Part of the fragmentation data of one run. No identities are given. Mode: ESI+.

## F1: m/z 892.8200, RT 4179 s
593.5626  1.00; 592.5878  0.95; 875.8705  0.47; 591.5780  0.45; 578.5736  0.41; 579.5665  0.40; 605.5860  0.36; 619.5965  0.33; 618.6124  0.27; 604.5813  0.26

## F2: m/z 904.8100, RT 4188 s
605.5774  1.00; 887.8355  0.93; 603.5532  0.64; 631.5930  0.55; 577.5364  0.40; 604.5549  0.30; 904.8107  0.29; 602.5457  0.27; 630.6443  0.26; 580.5519  0.24

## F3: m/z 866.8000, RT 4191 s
593.5548  1.00; 592.5724  0.84; 579.5466  0.64; 567.5397  0.54; 566.5507  0.54; 578.5317  0.53; 565.5414  0.39; 866.8013  0.28; 552.5532  0.25; 553.5294  0.25

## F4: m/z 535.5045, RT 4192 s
307.2776  1.00; 289.2714  0.58; 519.1046  0.54; 281.2076  0.43; 135.0819  0.16; 123.0975  0.15; 225.1644  0.15; 149.0597  0.14; 503.1188  0.13; 295.3276  0.12

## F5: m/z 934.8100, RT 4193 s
650.5117  1.00; 628.5278  0.89; 184.0734  0.55; 602.5142  0.44; 499.2466  0.44; 579.5184  0.43; 260.8300  0.39; 296.7294  0.37; 516.9807  0.37; 625.8553  0.36

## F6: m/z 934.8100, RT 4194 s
649.5478  1.00; 653.6191  0.57; 650.5894  0.51; 634.6220  0.29; 917.9022  0.28; 678.6848  0.27; 633.6431  0.26; 635.6291  0.23; 651.6536  0.22; 606.6510  0.21

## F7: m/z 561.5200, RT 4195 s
307.2705  1.00; 289.2755  0.43; 135.0321  0.26; 279.2292  0.19; 543.5171  0.18; 121.0730  0.16; 295.3146  0.15; 281.2394  0.15; 123.1363  0.14; 137.0492  0.14

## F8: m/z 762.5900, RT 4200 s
184.0216  1.00; 185.0224  0.24; 577.6277  0.16; 185.9993  0.11; 378.2553  0.04; 621.6450  0.03

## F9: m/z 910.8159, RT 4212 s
910.8233  1.00; 628.5335  0.24; 626.5446  0.12; 627.5511  0.11; 600.5198  0.07; 654.5934  0.07; 625.5154  0.05; 650.5444  0.04; 599.5222  0.04; 606.5696  0.03

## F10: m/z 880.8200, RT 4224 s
607.5834  1.00; 579.5778  0.90; 606.6092  0.79; 578.5704  0.70; 581.5801  0.54; 580.5742  0.53; 863.7991  0.22; 577.6038  0.21; 605.5933  0.20; 552.5432  0.19

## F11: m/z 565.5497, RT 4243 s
281.2826  1.00; 309.2803  0.90; 253.1825  0.90; 239.2329  0.70; 225.2032  0.40; 291.3324  0.38; 155.0704  0.35; 169.0681  0.33; 297.2074  0.28; 183.1764  0.27

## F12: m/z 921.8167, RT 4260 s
591.6204  1.00; 639.6171  0.44; 651.5897  0.23; 653.6462  0.15; 313.2590  0.13; 903.8562  0.10; 611.6246  0.06; 622.6226  0.06; 620.6466  0.05; 667.7116  0.05

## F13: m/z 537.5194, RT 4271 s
281.2065  1.00; 520.1992  0.40; 297.2603  0.30; 155.0855  0.28; 263.2633  0.26; 141.0791  0.20; 169.0986  0.19; 239.2161  0.17; 504.0882  0.14; 183.1750  0.12

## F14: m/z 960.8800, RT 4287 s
661.6458  1.00; 943.9221  0.88; 660.6570  0.76; 605.5966  0.43; 659.6532  0.42; 604.5605  0.33; 687.6694  0.29; 633.6694  0.27; 686.7696  0.22; 577.5797  0.22

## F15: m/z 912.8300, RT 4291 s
912.8382  1.00; 652.5405  0.26; 656.6867  0.17; 630.6304  0.14; 282.9112  0.11; 895.9096  0.10; 628.6285  0.10; 627.6268  0.09; 655.5988  0.07; 565.5581  0.06

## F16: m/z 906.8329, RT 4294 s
633.6234  1.00; 605.6147  0.96; 551.5331  0.37; 579.5651  0.34; 607.6076  0.28; 889.8698  0.20; 661.6717  0.19; 523.4991  0.18; 577.5633  0.14; 606.5903  0.04

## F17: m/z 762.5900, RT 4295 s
184.0005  1.00; 185.0164  0.27; 577.6464  0.11; 186.0734  0.07; 378.2731  0.06; 621.6320  0.03; 744.4722  0.02

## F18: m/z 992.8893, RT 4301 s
975.9849  1.00; 645.7380  0.38; 693.5663  0.18; 721.7314  0.06; 647.6865  0.04; 975.0797  0.04; 976.6737  0.03; 907.8145  0.03; 646.6546  0.03; 691.6254  0.03

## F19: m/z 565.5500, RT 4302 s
309.2650  1.00; 253.1951  0.64; 169.1914  0.48; 281.2476  0.45; 291.2960  0.32; 297.2909  0.32; 239.2077  0.28; 197.1719  0.28; 155.1497  0.26; 141.0653  0.19

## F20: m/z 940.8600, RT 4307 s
923.8748  1.00; 595.6927  0.23; 591.5788  0.21; 594.6766  0.17; 922.7468  0.12; 667.8436  0.08; 627.5827  0.07; 653.5774  0.07; 656.6823  0.06; 593.6385  0.06

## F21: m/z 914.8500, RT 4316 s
914.8389  1.00; 897.8834  0.13; 629.5529  0.12; 630.6526  0.09; 628.6931  0.08; 632.5953  0.06; 602.6429  0.05; 654.6955  0.05; 631.6147  0.04; 283.0887  0.04

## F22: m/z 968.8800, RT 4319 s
951.9193  1.00; 621.7263  0.22; 619.7043  0.15; 620.7327  0.14; 951.1384  0.10; 641.5541  0.09; 687.7473  0.06; 684.7206  0.06; 695.7254  0.06; 933.6906  0.05

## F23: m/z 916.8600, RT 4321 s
617.6954  1.00; 899.9051  0.65; 603.6683  0.34; 899.0914  0.25; 633.6595  0.20; 615.5881  0.14; 632.7096  0.13; 660.7873  0.10; 656.6846  0.10; 589.5856  0.10

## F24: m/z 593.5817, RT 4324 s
585.0496  1.00; 309.2546  0.81; 575.5392  0.37; 281.3530  0.30; 337.3441  0.28; 183.0596  0.25; 253.2646  0.23; 325.3276  0.23; 267.2679  0.17; 336.2791  0.16

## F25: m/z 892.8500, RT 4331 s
593.6125  1.00; 875.9807  0.88; 591.5975  0.64; 592.6190  0.59; 619.6131  0.58; 605.5665  0.51; 761.6672  0.46; 579.5443  0.30; 564.6030  0.20; 618.6152  0.19

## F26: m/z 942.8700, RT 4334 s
925.9146  1.00; 659.6715  0.38; 615.6800  0.35; 658.5936  0.24; 924.9125  0.23; 595.7202  0.21; 641.6411  0.18; 594.6581  0.15; 593.5351  0.14; 643.5364  0.10

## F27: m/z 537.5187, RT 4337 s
281.2439  1.00; 520.0068  0.55; 225.2171  0.40; 263.2704  0.29; 297.2614  0.28; 155.1702  0.27; 504.1023  0.17; 141.0749  0.15; 239.2731  0.15; 169.2072  0.15

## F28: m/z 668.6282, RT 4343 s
650.6518  1.00; 283.1950  0.15; 311.2347  0.15; 651.4570  0.06; 659.4315  0.04; 632.7382  0.03; 544.5793  0.03; 369.3954  0.03; 418.8748  0.03; 295.2216  0.02

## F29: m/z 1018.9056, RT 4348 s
673.7010  1.00; 1001.9285  0.66; 719.7468  0.10; 649.5963  0.06; 651.6736  0.05; 736.7325  0.04; 675.7618  0.04; 624.5876  0.03; 674.5914  0.03; 625.5555  0.03

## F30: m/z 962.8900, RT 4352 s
663.6620  1.00; 662.6583  0.91; 578.5443  0.85; 689.6633  0.80; 579.5462  0.74; 945.9365  0.73; 688.6639  0.57; 661.6544  0.47; 577.5384  0.30; 606.6052  0.27

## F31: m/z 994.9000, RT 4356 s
977.9559  1.00; 994.9146  0.64; 649.7695  0.37; 648.9604  0.35; 977.1685  0.17; 647.8408  0.11; 645.7158  0.11; 711.6313  0.10; 628.5457  0.09; 712.7156  0.08

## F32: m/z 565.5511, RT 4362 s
309.2291  1.00; 565.5516  0.65; 253.1787  0.46; 169.1127  0.32; 297.2422  0.32; 291.2523  0.32; 183.1010  0.25; 155.0906  0.24; 281.2881  0.20; 141.0468  0.18

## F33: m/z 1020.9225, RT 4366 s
1004.0216  1.00; 673.7120  0.50; 721.7377  0.16; 663.7157  0.05; 674.8737  0.04; 651.5995  0.03; 675.8962  0.02; 665.7885  0.02; 1005.0760  0.02

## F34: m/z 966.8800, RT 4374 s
621.6705  1.00; 684.6277  0.71; 949.8536  0.52; 712.5643  0.33; 683.7203  0.33; 682.6280  0.31; 710.6585  0.15; 598.6040  0.15; 625.6492  0.13; 626.6610  0.12

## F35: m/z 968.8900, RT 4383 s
952.0063  1.00; 622.7365  0.29; 623.6458  0.28; 950.5405  0.17; 728.7893  0.13; 598.6265  0.13; 601.6050  0.12; 883.9450  0.12; 599.5750  0.12; 619.6954  0.11

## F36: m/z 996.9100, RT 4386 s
979.9581  1.00; 978.9374  0.28; 649.8080  0.27; 669.6369  0.19; 647.6735  0.18; 648.9257  0.11; 911.7907  0.11; 712.7478  0.10; 980.7296  0.07; 715.7430  0.06

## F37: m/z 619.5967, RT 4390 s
363.3616  1.00; 345.3177  0.55; 391.3796  0.40; 373.3670  0.22; 233.2585  0.09; 247.2549  0.07; 289.3147  0.07; 135.1349  0.06; 297.3107  0.06; 261.2763  0.06

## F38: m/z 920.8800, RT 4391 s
621.6740  1.00; 619.7102  0.95; 591.6053  0.65; 647.6828  0.55; 903.9697  0.53; 636.6977  0.45; 633.6456  0.41; 637.6412  0.36; 605.6150  0.34; 283.2533  0.29

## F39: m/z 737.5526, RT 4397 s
263.2189  1.00; 663.5103  0.51; 183.9868  0.49; 613.6151  0.47; 719.7129  0.36; 591.7114  0.32; 720.6347  0.31; 371.0522  0.25; 701.7128  0.25; 475.4294  0.20

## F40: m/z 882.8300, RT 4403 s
581.5477  1.00; 580.5729  0.95; 609.6235  0.31; 579.5814  0.27; 608.6018  0.26; 607.5982  0.05; 582.1727  0.05; 552.5435  0.04; 553.5513  0.03

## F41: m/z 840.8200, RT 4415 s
655.5897  1.00; 567.5631  0.93; 566.6617  0.74; 781.6738  0.45; 823.7084  0.43; 184.0887  0.27; 552.6126  0.22; 565.5904  0.18; 235.9894  0.17; 678.7047  0.16

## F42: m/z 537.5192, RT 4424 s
281.2181  1.00; 520.3072  0.76; 537.5242  0.43; 521.2974  0.35; 504.1573  0.32; 519.2594  0.20; 297.3098  0.20; 263.2896  0.20; 155.1878  0.13; 282.0836  0.12

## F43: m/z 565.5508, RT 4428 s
309.2416  1.00; 281.2116  0.58; 253.2057  0.46; 291.2521  0.37; 297.2443  0.33; 169.1303  0.31; 155.0834  0.27; 183.1177  0.26; 141.0697  0.24; 225.1828  0.23

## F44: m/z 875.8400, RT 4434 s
619.6037  1.00; 593.6279  0.16; 591.6785  0.15; 647.6805  0.12; 563.6436  0.11; 551.5378  0.08; 576.5443  0.07; 604.6378  0.06; 602.5754  0.05; 565.7014  0.05

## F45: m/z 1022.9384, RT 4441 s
1005.9337  1.00; 675.6794  0.52; 1022.9525  0.16; 723.7611  0.13; 721.7818  0.08; 676.7369  0.06; 639.6867  0.06; 677.8218  0.04; 664.7245  0.04; 763.7991  0.04

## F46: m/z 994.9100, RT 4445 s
649.6797  1.00; 978.0347  0.62; 712.7419  0.15; 626.5449  0.10; 737.7448  0.08; 311.1956  0.06; 711.7208  0.05; 738.7552  0.05; 909.7053  0.04; 710.6967  0.04

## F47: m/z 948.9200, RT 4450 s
675.6483  1.00; 931.9441  0.66; 603.5590  0.50; 661.6536  0.34; 647.6584  0.34; 591.6295  0.33; 577.5872  0.32; 677.7382  0.28; 649.6940  0.27; 563.5959  0.27

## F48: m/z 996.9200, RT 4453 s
980.0925  1.00; 979.4209  0.47; 675.7947  0.42; 651.7374  0.39; 650.7082  0.36; 649.7151  0.17; 912.3276  0.13; 697.6779  0.10; 987.7370  0.10; 736.7115  0.10

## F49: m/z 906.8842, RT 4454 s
605.5680  1.00; 607.6457  0.49; 633.5784  0.32; 606.6705  0.22; 577.5133  0.18; 889.9025  0.18; 579.6050  0.18; 647.6123  0.15; 604.6240  0.08; 625.6471  0.05

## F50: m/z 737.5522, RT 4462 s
263.2657  1.00; 719.6322  0.50; 184.0276  0.45; 663.4651  0.41; 601.7303  0.31; 369.3600  0.28; 720.8557  0.24; 664.5357  0.23; 591.6244  0.23; 475.3433  0.22

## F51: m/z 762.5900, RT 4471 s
184.0176  1.00; 185.0103  0.25; 577.6074  0.11; 186.0071  0.09; 621.6393  0.04; 378.2947  0.03; 385.3345  0.02

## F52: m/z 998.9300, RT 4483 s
998.9216  1.00; 981.3914  0.47; 982.1194  0.28; 674.8362  0.10; 964.1423  0.09; 670.0596  0.07; 836.6899  0.07; 740.9162  0.06; 632.6819  0.06; 696.5737  0.06

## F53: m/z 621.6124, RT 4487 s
365.2241  1.00; 347.4072  0.75; 239.2149  0.65; 309.2750  0.54; 211.2409  0.44; 225.2516  0.41; 297.1974  0.40; 155.1709  0.36; 141.1313  0.36; 169.1096  0.35

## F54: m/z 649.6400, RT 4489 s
392.3878  1.00; 393.3734  0.57; 374.3698  0.47; 391.3857  0.40; 631.6429  0.36; 375.3741  0.31; 632.7333  0.13; 364.4080  0.08; 169.1765  0.07; 297.2144  0.06

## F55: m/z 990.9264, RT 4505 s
691.7181  1.00; 717.7045  0.76; 605.5821  0.75; 577.5533  0.72; 689.6732  0.70; 663.6714  0.21; 974.0090  0.15; 579.6288  0.07; 607.5815  0.04; 661.7113  0.03

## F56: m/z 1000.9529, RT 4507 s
701.8632  1.00; 983.8510  0.36; 982.8264  0.29; 603.6537  0.27; 671.7246  0.26; 673.7463  0.23; 717.6582  0.22; 633.5560  0.21; 676.7374  0.17; 824.7584  0.16

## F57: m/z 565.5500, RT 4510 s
309.3260  1.00; 281.2888  0.37; 291.3068  0.33; 253.2509  0.33; 169.1493  0.24; 297.3185  0.22; 155.0764  0.19; 197.2452  0.19; 141.0553  0.18; 183.1794  0.17

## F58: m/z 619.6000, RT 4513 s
363.3463  1.00; 601.6044  0.41; 345.3607  0.39; 391.4432  0.22; 337.3610  0.20; 297.3703  0.17; 281.3447  0.15; 602.5788  0.13; 265.2801  0.10; 233.2192  0.10

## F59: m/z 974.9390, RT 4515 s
974.9464  1.00; 957.9581  0.49; 675.7934  0.23; 673.8884  0.22; 701.8465  0.21; 956.9014  0.17; 577.5466  0.16; 649.6992  0.14; 650.7948  0.12; 661.7486  0.11

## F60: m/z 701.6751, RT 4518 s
419.4024  1.00; 391.3865  0.91; 401.4238  0.61; 373.4304  0.45; 683.6946  0.12; 247.2310  0.10; 275.2112  0.10; 219.2184  0.09; 303.2946  0.08; 289.3335  0.08

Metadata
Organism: Homo sapiens
Instrument: LTQ Orbitrap Velos
Preparation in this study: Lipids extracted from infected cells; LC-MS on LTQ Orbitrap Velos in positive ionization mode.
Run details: strain: 2B4; method: lipidomics, positive ionization, LTQ Orbitrap Velos; treatment: icSARS-CoV infection; material: cells; time: 60 h post-infection; dose: MOI 5
Data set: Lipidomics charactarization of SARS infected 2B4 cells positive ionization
